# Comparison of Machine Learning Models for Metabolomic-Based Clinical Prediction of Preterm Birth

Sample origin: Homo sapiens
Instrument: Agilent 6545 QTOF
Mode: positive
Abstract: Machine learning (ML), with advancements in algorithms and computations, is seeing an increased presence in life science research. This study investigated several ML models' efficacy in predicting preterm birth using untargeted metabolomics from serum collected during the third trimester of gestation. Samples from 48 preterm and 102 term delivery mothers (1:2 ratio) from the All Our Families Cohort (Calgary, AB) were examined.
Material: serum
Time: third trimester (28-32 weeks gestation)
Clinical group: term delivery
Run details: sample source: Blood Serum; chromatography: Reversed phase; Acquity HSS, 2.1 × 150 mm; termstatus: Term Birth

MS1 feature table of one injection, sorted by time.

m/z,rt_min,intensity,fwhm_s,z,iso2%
113.059,2.66,7.0e2,6,-,-
155.068,2.66,6.0e2,8,-,-
187.057,2.67,9.3e2,8,-,-
310.127,2.67,6.6e2,18,-,-
199.057,2.68,3.4e3,9,-,-
211.057,2.68,6.9e2,13,-,-
203.052,2.69,3.8e3,6,-,-
240.101,2.69,7.0e2,10,-,-
158.117,2.70,1.7e3,5,-,-
173.080,2.72,1.3e3,10,-,-
90.091,2.72,8.6e2,9,-,-
204.123,2.72,1.1e3,5,-,-
114.091,2.73,5.7e2,9,-,-
125.986,2.73,3.8e3,179,-,-
261.058,2.73,9.6e2,6,-,-
271.074,2.74,3.5e3,6,1,-
169.083,2.75,1.1e3,10,-,-
180.101,2.76,7.8e2,5,-,-
274.127,2.77,1.3e3,9,-,-
181.084,2.77,7.1e2,7,-,-
231.083,2.78,6.7e2,8,-,-
215.088,2.79,2.1e3,7,-,-
187.094,2.79,1.0e3,5,-,-
122.964,2.79,9.2e2,66,-,-
139.075,2.79,1.4e3,5,-,-
186.073,2.79,9.1e2,6,-,-
120.531,2.80,8.9e2,6,-,-
240.122,2.80,7.2e2,13,-,-
146.041,2.80,6.5e2,6,-,-
205.044,2.80,2.9e3,5,-,-
185.042,2.81,2.6e3,6,-,-
195.063,2.81,1.6e3,4,-,-
164.068,2.81,9.4e2,7,-,-
430.191,2.81,7.0e2,5,-,-
295.127,2.82,8.9e2,5,-,-
269.148,2.84,1.0e3,7,-,-
202.143,2.85,4.4e3,5,1,-
158.003,2.85,1.2e3,140,-,-
184.040,2.85,7.4e2,7,-,-
224.126,2.85,6.1e2,6,-,-
155.117,2.85,5.9e2,4,-,-
239.088,2.85,1.1e3,5,-,-
169.066,2.85,6.5e2,6,-,-
307.161,2.85,6.1e2,6,-,-
321.141,2.86,1.5e3,5,-,-
147.053,2.86,1.2e3,8,-,-
334.172,2.86,9.5e2,6,-,-
216.123,2.86,2.4e3,4,1,-
185.078,2.87,2.3e3,7,-,-
299.159,2.87,6.1e2,6,-,-
320.157,2.88,1.6e3,5,-,-
182.079,2.88,1.1e3,6,-,-
284.111,2.88,6.0e2,9,-,-
218.175,2.88,7.8e2,3,-,-
245.099,2.89,2.7e3,6,-,-
171.062,2.89,3.0e3,5,-,-
211.093,2.90,2.6e3,5,-,-
123.091,2.90,9.8e2,25,-,-
167.067,2.91,1.9e3,5,-,-
197.078,2.91,1.3e3,5,-,-
212.128,2.91,1.1e3,9,-,-
130.065,2.91,6.2e2,11,-,-
84.960,2.92,1.8e3,179,-,-
200.071,2.93,1.6e3,4,-,-
228.084,2.93,6.4e2,4,-,-
302.146,2.93,7.7e2,5,-,-
259.074,2.94,9.6e2,5,-,-
222.079,2.94,1.9e3,3,-,-
184.169,2.95,1.4e3,5,-,-
164.068,2.96,1.3e3,5,-,-
279.074,2.97,3.2e3,4,1,-
219.053,2.97,1.5e3,4,-,-
87.028,2.97,6.4e2,5,-,-
107.541,2.97,6.4e2,4,-,-
117.038,2.97,3.6e3,4,-,-
138.053,2.98,1.4e3,6,-,-
155.068,2.99,7.2e2,11,-,-
181.047,3.00,1.9e3,6,-,-
220.117,3.00,1.8e3,4,-,-
379.710,3.00,1.3e3,4,2,-
116.071,3.00,9.8e2,7,-,-
188.031,3.00,8.3e2,5,-,-
242.099,3.00,2.6e3,5,-,-
228.120,3.01,3.9e3,4,1,-
180.063,3.01,1.5e3,12,-,-
273.093,3.01,8.3e2,6,-,-
223.093,3.01,6.3e2,6,-,-
231.083,3.02,2.6e3,5,-,-
147.030,3.02,1.6e3,37,-,-
437.310,3.02,8.6e2,4,-,-
178.123,3.02,5.8e2,23,-,-
138.090,3.02,5.8e2,4,-,-
245.099,3.03,3.7e3,4,1,-
121.520,3.03,1.4e3,4,-,-
214.143,3.03,9.3e2,4,-,-
251.088,3.03,6.5e2,5,-,-
207.023,3.04,1.5e3,5,-,-
380.093,3.04,1.5e3,4,-,-
249.063,3.04,7.1e2,4,-,-
101.007,3.05,7.6e2,4,-,-
289.124,3.05,5.7e2,5,-,-
232.154,3.05,2.8e3,4,-,-
218.138,3.05,1.0e3,5,-,-
203.088,3.05,6.9e2,5,-,-
211.143,3.06,1.4e3,5,-,-
173.078,3.06,1.3e3,6,-,-
226.105,3.06,3.4e3,5,-,-
104.008,3.06,6.1e2,112,-,-
248.148,3.07,6.4e2,4,-,-
192.062,3.07,1.2e3,6,-,-
168.063,3.08,3.9e3,5,1,-
238.106,3.08,1.4e3,4,-,-
257.148,3.08,9.8e2,5,-,-
140.068,3.09,3.9e3,8,-,-
268.115,3.09,3.0e3,4,1,-
201.073,3.09,2.1e3,5,-,-
170.117,3.09,1.8e3,4,-,-
170.081,3.09,1.8e3,5,-,-
215.088,3.09,1.3e3,5,-,-
265.023,3.09,7.1e2,4,-,-
183.073,3.09,1.9e3,4,-,-
257.098,3.09,1.9e3,5,-,-
151.039,3.09,1.8e3,4,-,-
271.040,3.09,1.6e3,3,-,-
190.047,3.09,8.1e2,4,-,-
276.143,3.09,5.8e2,5,-,-
182.078,3.10,2.9e3,7,-,-
130.526,3.10,2.0e3,4,-,-
247.128,3.10,1.3e3,3,-,-
279.130,3.10,1.1e3,7,-,-
156.037,3.10,1.0e3,4,-,-
337.172,3.10,6.2e2,10,-,-
293.146,3.10,5.9e2,4,-,-
229.069,3.10,1.6e3,6,-,-
110.012,3.10,1.3e3,4,-,-
176.073,3.10,8.9e2,5,-,-
163.033,3.10,7.0e2,7,-,-
142.086,3.10,5.9e2,4,-,-
169.096,3.11,2.8e3,4,-,-
195.063,3.11,1.5e3,4,-,-
279.169,3.11,8.2e2,5,-,-
225.109,3.11,7.8e2,7,-,-
239.088,3.11,1.6e3,4,-,-
144.101,3.12,5.9e2,4,-,-
319.162,3.12,2.0e3,17,1,-
142.976,3.13,8.6e2,44,-,-
201.110,3.13,7.6e2,5,-,-
251.055,3.15,7.5e2,4,-,-
172.133,3.15,6.1e2,4,-,-
224.089,3.15,1.1e3,9,-,-
275.990,3.15,6.6e2,6,-,-
219.054,3.16,4.4e3,4,1,-
133.051,3.16,7.9e2,5,-,-
280.078,3.16,5.8e2,5,-,-
107.541,3.17,1.2e3,5,-,-
87.028,3.17,1.2e3,5,-,-
225.120,3.17,1.1e3,3,-,-
124.075,3.17,5.8e2,8,-,-
186.045,3.18,8.2e2,5,-,-
97.065,3.18,6.4e2,8,-,-
156.102,3.18,1.3e3,4,-,-
296.148,3.18,7.1e2,4,-,-
329.203,3.19,1.3e3,3,-,-
149.057,3.19,7.3e2,4,-,-
300.133,3.20,1.0e3,4,-,-
126.554,3.20,6.0e2,2,-,-
287.109,3.20,1.1e3,4,-,-
185.128,3.21,2.9e3,4,1,-
146.117,3.21,9.4e2,3,-,-
126.055,3.21,8.3e2,3,-,-
193.083,3.22,2.0e3,4,-,-
183.099,3.22,6.3e2,7,-,-
201.073,3.23,1.3e3,7,-,-
145.035,3.24,6.3e2,60,-,-
143.070,3.25,3.1e3,3,-,-
165.052,3.25,1.8e3,4,-,-
116.026,3.25,1.3e3,5,-,-
208.094,3.25,1.1e3,12,-,-
110.059,3.25,1.0e3,4,-,-
269.148,3.25,7.5e2,4,-,-
214.143,3.26,2.5e3,4,1,-
111.525,3.26,6.1e2,4,-,-
95.512,3.26,1.5e3,4,-,-
199.057,3.26,9.9e2,5,-,-
236.022,3.26,6.4e2,3,-,-
141.536,3.26,6.2e2,6,-,-
165.112,3.27,1.3e3,3,-,-
221.090,3.27,1.5e3,7,-,-
249.063,3.27,6.4e2,3,-,-
335.157,3.27,5.7e2,7,-,-
491.655,3.28,2.9e3,3,2,-
966.338,3.28,1.7e3,3,1,-
153.051,3.28,7.7e2,5,-,-
102.032,3.28,5.7e2,3,-,-
404.214,3.28,2.5e3,3,1,-
472.682,3.28,1.6e3,3,2,-
944.356,3.28,1.6e3,3,1,-
175.034,3.28,9.7e2,5,-,-
302.128,3.28,7.5e2,5,-,-
111.080,3.29,8.9e2,13,-,-
283.164,3.30,8.3e2,10,-,-
164.068,3.30,5.6e2,7,-,-
258.169,3.31,1.8e3,3,-,-
253.154,3.31,6.4e2,4,-,-
209.078,3.32,2.9e3,4,-,-
194.079,3.32,1.1e3,4,-,-
191.092,3.32,2.8e3,4,-,-
250.105,3.33,5.7e2,5,-,-
195.074,3.34,2.4e3,4,-,-
582.297,3.34,1.3e3,3,1,-
222.112,3.34,7.9e2,8,-,-
220.057,3.34,7.5e2,3,-,-
542.292,3.35,2.9e3,3,1,-
199.057,3.35,2.5e3,4,-,-
323.157,3.36,2.6e3,4,1,-
182.079,3.36,1.8e3,4,-,-
289.124,3.36,7.3e2,6,-,-
167.068,3.36,1.4e3,4,-,-
109.064,3.36,1.3e3,4,-,-
115.075,3.36,1.2e3,3,-,-
205.044,3.36,1.0e3,3,-,-
351.151,3.36,8.6e2,6,-,-
98.975,3.36,7.3e2,5,-,-
124.041,3.36,7.1e2,4,-,-
167.996,3.37,2.2e3,4,-,-
363.130,3.37,1.8e3,2,-,-
228.124,3.37,1.1e3,5,-,-
103.528,3.37,1.1e3,4,-,-
264.038,3.37,7.9e2,4,-,-
277.116,3.37,7.4e2,8,-,-
293.090,3.37,7.4e2,4,-,-
145.086,3.37,2.5e3,4,-,-
225.073,3.37,1.9e3,14,-,-
173.065,3.37,1.3e3,3,-,-
275.084,3.37,1.1e3,3,-,-
242.069,3.37,1.0e3,3,-,-
57.069,3.37,9.8e2,3,-,-
212.095,3.37,9.3e2,22,-,-
245.099,3.37,8.4e2,4,-,-
124.007,3.37,7.3e2,4,-,-
105.015,3.37,5.7e2,5,-,-
260.148,3.38,3.9e3,5,-,-
367.148,3.38,2.0e3,6,1,-
485.356,3.38,1.3e3,4,1,-
110.011,3.38,7.8e2,5,-,-
243.182,3.38,4.2e3,4,2,-
432.208,3.38,1.8e3,5,1,-
241.068,3.38,1.4e3,5,-,-
395.177,3.39,1.4e3,3,-,-
334.172,3.39,1.1e3,4,-,-
184.097,3.39,8.1e2,4,-,-
211.144,3.39,2.2e3,4,1,-
367.182,3.39,1.4e3,5,-,-
163.034,3.39,1.3e3,3,-,-
202.047,3.39,1.0e3,5,-,-
464.234,3.39,8.6e2,4,-,-
202.107,3.39,8.5e2,4,-,-
265.115,3.39,6.5e2,7,-,-
227.088,3.40,3.5e3,4,1,-
321.141,3.40,1.8e3,3,-,-
120.080,3.40,1.3e3,3,-,-
189.122,3.40,1.0e3,3,-,-
255.120,3.40,8.4e2,3,-,-
298.096,3.40,7.8e2,3,-,-
223.107,3.41,3.5e3,4,-,-
233.089,3.41,8.3e2,4,-,-
299.159,3.41,7.4e2,4,-,-
225.121,3.41,3.0e3,4,-,-
139.051,3.41,9.0e2,4,-,-
202.086,3.41,8.8e2,3,-,-
102.091,3.41,6.2e2,4,-,-
239.147,3.42,1.8e3,3,-,-
61.007,3.42,1.0e3,42,-,-
294.134,3.42,1.0e3,5,-,-
293.146,3.42,2.9e3,5,-,-
223.143,3.42,2.1e3,3,-,-
89.059,3.43,6.6e2,3,-,-
219.053,3.43,1.8e3,4,-,-
133.051,3.43,7.6e2,3,-,-
104.517,3.43,7.3e2,4,-,-
569.290,3.43,6.3e2,4,-,-
111.043,3.44,3.2e3,3,1,-
166.084,3.44,2.7e3,5,-,-
144.101,3.44,1.0e3,5,-,-
87.028,3.44,1.0e3,3,-,-
73.064,3.44,9.0e2,4,-,-
107.541,3.44,6.2e2,4,-,-
307.112,3.44,5.8e2,3,-,-
173.018,3.44,2.7e3,4,-,-
167.002,3.44,2.6e3,4,-,-
208.028,3.44,8.4e2,3,-,-
181.072,3.45,3.1e3,4,-,-
117.102,3.45,3.0e3,4,-,-
199.094,3.46,3.2e3,11,-,-
221.169,3.46,8.2e2,4,2,-
267.132,3.46,1.9e3,4,-,-
257.098,3.46,1.4e3,10,-,-
203.053,3.46,5.9e2,6,-,-
543.293,3.47,7.0e2,4,-,-
195.063,3.47,5.7e2,4,-,-
170.060,3.47,3.4e3,3,-,-
409.187,3.47,1.4e3,3,-,-
142.065,3.47,9.3e2,3,-,-
152.081,3.47,8.4e2,4,-,-
289.048,3.47,7.0e2,4,-,-
379.182,3.47,6.9e2,4,-,-
275.109,3.48,3.4e3,3,-,-
394.232,3.48,1.8e3,11,-,-
130.065,3.48,1.7e3,4,-,-
249.061,3.48,1.6e3,3,-,-
143.072,3.48,1.5e3,4,-,-
160.075,3.48,9.9e2,4,-,-
117.057,3.48,8.6e2,4,-,-
276.118,3.48,7.4e2,4,-,-
115.053,3.48,6.0e2,4,-,-
91.054,3.48,5.8e2,5,-,-
390.198,3.48,3.2e3,4,-,-
229.104,3.48,2.6e3,6,1,-
431.225,3.48,2.5e3,3,-,-
302.146,3.48,9.5e2,3,-,-
432.218,3.48,6.7e2,2,-,-
372.188,3.49,3.5e3,15,1,-
217.067,3.49,8.6e2,3,-,-
515.282,3.49,8.4e2,3,-,-
238.107,3.49,1.1e3,8,-,-
301.124,3.49,1.0e3,5,-,-
235.105,3.50,1.6e3,3,-,-
200.090,3.50,1.4e3,5,-,-
237.109,3.50,9.8e2,4,-,-
219.110,3.50,3.9e3,3,1,-
464.235,3.50,7.9e2,6,-,-
289.124,3.51,1.9e3,3,-,-
279.169,3.51,7.8e2,4,-,-
114.091,3.52,1.5e3,4,-,-
172.053,3.52,8.3e2,4,-,-
269.098,3.53,2.1e3,4,1,-
184.102,3.53,6.6e2,4,-,-
240.122,3.53,6.4e2,5,-,-
96.080,3.53,5.7e2,3,-,-
237.159,3.53,3.2e3,3,1,-
178.084,3.53,9.8e2,12,-,-
185.114,3.53,7.0e2,3,-,-
193.083,3.54,4.3e3,3,-,-
445.240,3.54,2.9e3,7,1,-
115.075,3.54,1.4e3,4,-,-
177.050,3.54,1.1e3,4,-,-
321.149,3.54,5.9e2,6,-,-
173.107,3.54,1.9e3,3,-,-
602.312,3.54,1.4e3,3,1,-
199.156,3.54,8.0e2,4,-,-
253.154,3.55,8.2e2,4,-,-
242.138,3.55,6.5e2,2,-,-
192.063,3.55,6.2e2,4,-,-
506.245,3.55,3.0e3,4,1,-
271.114,3.55,1.5e3,9,-,-
102.091,3.55,1.3e3,4,-,-
257.045,3.55,8.5e2,4,-,-
404.213,3.56,2.0e3,7,-,-
337.172,3.56,1.1e3,5,-,-
283.164,3.57,1.1e3,4,-,-
410.227,3.57,8.8e2,6,-,-
203.044,3.57,7.6e2,4,-,-
189.013,3.57,7.1e2,5,-,-
291.132,3.57,5.9e2,7,-,-
106.027,3.57,6.8e2,3,-,-
299.079,3.58,3.6e3,3,1,-
210.043,3.58,1.7e3,4,-,-
240.158,3.58,6.8e2,4,-,-
215.075,3.58,6.6e2,3,-,-
171.062,3.58,5.7e2,4,-,-
131.036,3.58,3.1e3,4,-,-
261.064,3.58,2.9e3,4,1,-
319.162,3.58,2.5e3,9,1,-
261.142,3.58,2.2e3,2,-,-
226.015,3.58,1.5e3,4,-,-
97.991,3.58,9.8e2,4,-,-
215.022,3.58,8.2e2,5,-,-
85.012,3.58,7.5e2,4,-,-
126.039,3.58,6.0e2,4,-,-
263.136,3.59,3.6e3,3,1,-
96.520,3.59,1.9e3,4,-,-
448.240,3.59,1.2e3,7,1,-
193.045,3.59,1.0e3,4,-,-
321.061,3.59,9.7e2,2,-,-
479.122,3.59,8.4e2,2,-,-
582.297,3.59,7.7e2,3,-,-
285.119,3.59,7.7e2,3,-,-
95.049,3.59,6.6e2,5,-,-
126.091,3.59,3.6e3,3,-,-
432.209,3.59,2.4e3,6,1,-
543.285,3.59,1.5e3,5,-,-
56.049,3.59,7.4e2,3,-,-
151.032,3.60,3.2e3,4,1,-
148.112,3.60,2.3e3,3,1,-
165.138,3.60,2.1e3,3,-,-
103.590,3.60,1.7e3,4,-,-
418.225,3.60,1.7e3,11,1,-
195.149,3.60,8.9e2,3,-,-
245.099,3.60,4.0e3,4,1,-
617.313,3.60,1.2e3,12,1,-
